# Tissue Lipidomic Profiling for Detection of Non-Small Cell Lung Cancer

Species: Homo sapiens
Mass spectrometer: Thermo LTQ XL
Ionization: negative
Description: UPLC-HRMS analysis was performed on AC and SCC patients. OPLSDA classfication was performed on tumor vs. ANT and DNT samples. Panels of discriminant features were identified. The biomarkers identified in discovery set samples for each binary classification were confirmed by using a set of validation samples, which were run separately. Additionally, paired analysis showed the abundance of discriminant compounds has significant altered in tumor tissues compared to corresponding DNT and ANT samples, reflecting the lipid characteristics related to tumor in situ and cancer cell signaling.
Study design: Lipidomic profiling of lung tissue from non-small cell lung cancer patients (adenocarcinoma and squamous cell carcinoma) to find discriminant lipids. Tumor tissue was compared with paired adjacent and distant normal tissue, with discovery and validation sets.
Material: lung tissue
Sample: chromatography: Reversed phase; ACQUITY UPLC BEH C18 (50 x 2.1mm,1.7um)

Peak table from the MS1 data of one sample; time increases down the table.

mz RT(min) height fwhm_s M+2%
862.645 13.26 9.1e4 10 -
803.577 13.26 8.6e4 11 -
205.051 13.26 7.0e4 73 -
880.608 13.26 6.4e4 9 -
861.687 13.28 4.0e5 20 -
778.465 13.28 3.0e5 15 -
729.612 13.28 2.7e5 13 -
857.590 13.28 2.4e5 27 -
112.982 13.28 2.1e5 15 -
822.637 13.28 1.4e5 20 -
720.480 13.28 1.4e5 21 -
800.582 13.28 1.3e5 22 -
793.593 13.28 7.5e4 5 -
899.648 13.30 5.2e5 25 -
990.711 13.30 4.0e5 16 -
870.668 13.30 4.0e5 16 -
133.013 13.30 2.0e5 34 -
723.517 13.30 1.8e5 23 -
764.604 13.30 1.5e5 14 -
987.634 13.30 1.1e5 25 -
207.917 13.30 1.1e5 17 -
773.616 13.30 9.5e4 6 -
846.668 13.30 9.4e4 41 -
865.576 13.30 8.3e4 8 -
832.581 13.30 6.2e4 5 -
860.640 13.32 4.9e5 16 -
1170.793 13.32 4.6e5 17 -
734.631 13.32 1.2e5 9 -
694.619 13.32 1.2e5 10 -
717.528 13.32 1.1e5 27 -
1185.307 13.32 1.1e5 39 -
721.504 13.32 1.1e5 29 -
117.019 13.32 1.1e5 18 -
236.105 13.32 7.7e4 128 -
172.652 13.32 7.4e4 11 -
208.167 13.32 6.7e4 11 -
674.609 13.32 6.0e4 13 -
207.041 13.32 5.8e4 9 -
705.564 13.34 2.0e5 25 -
778.966 13.34 1.2e5 17 -
902.706 13.34 1.1e5 16 -
848.651 13.36 4.4e5 22 -
1183.299 13.36 3.9e5 29 -
856.608 13.36 3.6e5 27 -
645.602 13.36 3.5e5 11 -
696.615 13.36 2.8e5 15 -
991.714 13.36 2.2e5 11 -
1018.733 13.36 1.9e5 15 -
657.565 13.36 1.8e5 21 -
797.591 13.36 1.3e5 17 -
724.526 13.36 1.2e5 10 -
771.576 13.36 1.2e5 32 -
532.926 13.36 9.4e4 28 -
889.703 13.36 7.5e4 16 -
121.003 13.36 7.5e4 10 -
748.526 13.39 4.3e5 27 -
644.598 13.39 4.3e5 14 -
900.651 13.39 3.0e5 21 -
821.632 13.39 2.8e5 22 -
670.600 13.39 1.9e5 13 -
919.627 13.39 1.9e5 8 -
582.510 13.39 1.9e5 11 -
727.549 13.39 1.9e5 44 -
836.631 13.39 1.9e5 19 -
757.593 13.39 1.6e5 12 -
858.593 13.39 1.6e5 21 -
618.583 13.39 1.3e5 14 -
959.526 13.39 1.3e5 35 -
214.421 13.39 1.3e5 29 -
962.667 13.39 1.1e5 37 -
592.568 13.39 1.1e5 17 -
1039.755 13.39 1.1e5 16 -
834.530 13.39 1.0e5 31 -
857.566 13.39 1.0e5 26 -
823.638 13.39 8.0e4 18 -
149.034 13.39 5.6e4 5 -
890.640 13.41 5.2e5 9 -
749.534 13.41 4.2e5 29 -
684.580 13.41 2.1e5 12 -
918.624 13.41 2.0e5 9 -
863.687 13.41 1.5e5 11 -
726.626 13.41 1.3e5 18 -
896.678 13.41 1.3e5 22 -
803.567 13.41 1.2e5 22 -
738.588 13.41 1.1e5 10 -
619.587 13.41 8.8e4 10 -
214.671 13.41 7.5e4 27 -
805.637 13.41 7.2e4 28 -
747.520 13.43 4.2e5 29 -
722.513 13.43 3.8e5 22 -
814.561 13.43 3.7e5 28 -
774.541 13.43 3.5e5 23 -
743.609 13.43 3.1e5 9 33
787.533 13.43 2.9e5 24 -
886.655 13.43 2.4e5 18 -
1185.737 13.43 2.1e5 14 -
840.574 13.43 1.9e5 21 -
854.592 13.43 1.8e5 20 -
792.615 13.43 1.8e5 11 85
912.672 13.43 1.7e5 10 -
893.665 13.43 1.3e5 6 -
817.644 13.43 1.3e5 23 -
893.610 13.43 1.1e5 20 -
372.140 13.43 8.1e4 13 -
157.040 13.43 7.1e4 6 -
699.497 13.43 6.1e4 10 -
844.648 13.45 5.5e5 6 -
847.647 13.45 5.2e5 16 -
922.658 13.45 4.5e5 8 -
794.571 13.45 3.2e5 22 -
773.537 13.45 3.1e5 36 -
784.609 13.45 2.9e5 12 -
871.667 13.45 2.8e5 15 -
1154.779 13.45 2.3e5 10 -
843.658 13.45 2.0e5 14 -
733.612 13.45 1.7e5 14 -
706.591 13.45 1.7e5 11 -
837.549 13.45 1.6e5 27 -
746.496 13.45 1.4e5 17 -
183.030 13.45 1.1e5 16 -
736.529 13.45 9.6e4 28 -
196.983 13.45 9.3e4 31 -
933.629 13.45 9.2e4 27 -
729.531 13.45 7.1e4 9 -
423.327 13.45 6.9e4 14 -
742.576 13.47 3.4e5 9 -
873.670 13.47 2.3e5 15 -
888.569 13.47 1.0e5 26 -
821.527 13.47 8.4e4 21 -
762.531 13.47 7.7e4 22 -
473.282 13.47 7.6e4 10 -
810.529 13.48 4.1e5 26 -
846.646 13.48 2.6e5 5 -
753.562 13.48 2.3e5 31 -
892.607 13.48 1.3e5 32 -
792.589 13.48 1.3e5 21 -
784.470 13.48 1.2e5 12 -
938.687 13.48 1.2e5 8 -
265.148 13.48 1.0e5 29 -
702.516 13.48 8.1e4 21 -
171.066 13.48 7.4e4 6 -
782.652 13.48 6.7e4 8 -
179.055 13.48 6.6e4 21 -
840.614 13.48 6.3e4 18 -
130.050 13.48 6.2e4 11 -
818.630 13.50 5.4e5 10 38
1166.780 13.50 4.7e5 10 30
927.677 13.50 3.9e5 9 -
893.700 13.50 2.8e5 7 -
882.620 13.50 1.3e5 11 -
189.007 13.50 1.2e5 24 -
954.665 13.50 1.1e5 16 -
936.580 13.50 8.8e4 9 -
791.598 13.50 6.9e4 15 -
1198.806 13.54 2.7e5 10 -
716.524 13.54 2.4e5 19 -
1186.733 13.54 1.7e5 23 -
940.687 13.54 1.3e5 41 -
278.093 13.54 1.2e5 9 -
920.678 13.54 1.1e5 11 -
786.529 13.56 4.8e5 36 -
726.545 13.56 4.5e5 48 -
812.545 13.56 3.9e5 36 -
901.662 13.56 2.1e5 8 -
657.580 13.56 1.7e5 5 -
783.967 13.56 1.4e5 9 -
932.623 13.56 1.4e5 30 -
773.652 13.56 1.3e5 13 -
610.542 13.56 1.2e5 34 -
211.154 13.56 1.2e5 9 -
841.578 13.56 1.1e5 23 -
630.561 13.56 1.1e5 7 -
701.508 13.56 1.1e5 25 -
768.592 13.56 1.1e5 14 -
891.599 13.56 7.7e4 10 -
646.610 13.56 6.9e4 11 -
866.590 13.58 4.6e5 12 -
831.613 13.58 4.5e5 7 -
682.592 13.58 3.4e5 5 -
887.561 13.58 2.7e5 20 -
803.629 13.58 2.7e5 30 -
761.611 13.58 2.6e5 9 -
792.537 13.58 1.9e5 6 -
920.637 13.58 1.7e5 9 -
790.596 13.58 1.3e5 18 -
911.567 13.58 9.9e4 9 -
101.023 13.58 8.2e4 19 -
632.599 13.58 7.1e4 9 -
207.050 13.58 6.1e4 15 -
838.561 13.59 4.5e5 34 -
903.719 13.59 2.9e5 12 -
1187.745 13.59 2.5e5 11 -
684.589 13.59 8.5e4 8 -
193.023 13.59 5.9e4 8 -
913.664 13.61 4.3e5 14 23
785.652 13.61 3.8e5 10 -
861.551 13.61 3.6e5 26 -
720.577 13.61 2.6e5 8 -
836.543 13.61 2.3e5 28 -
760.514 13.61 2.1e5 18 -
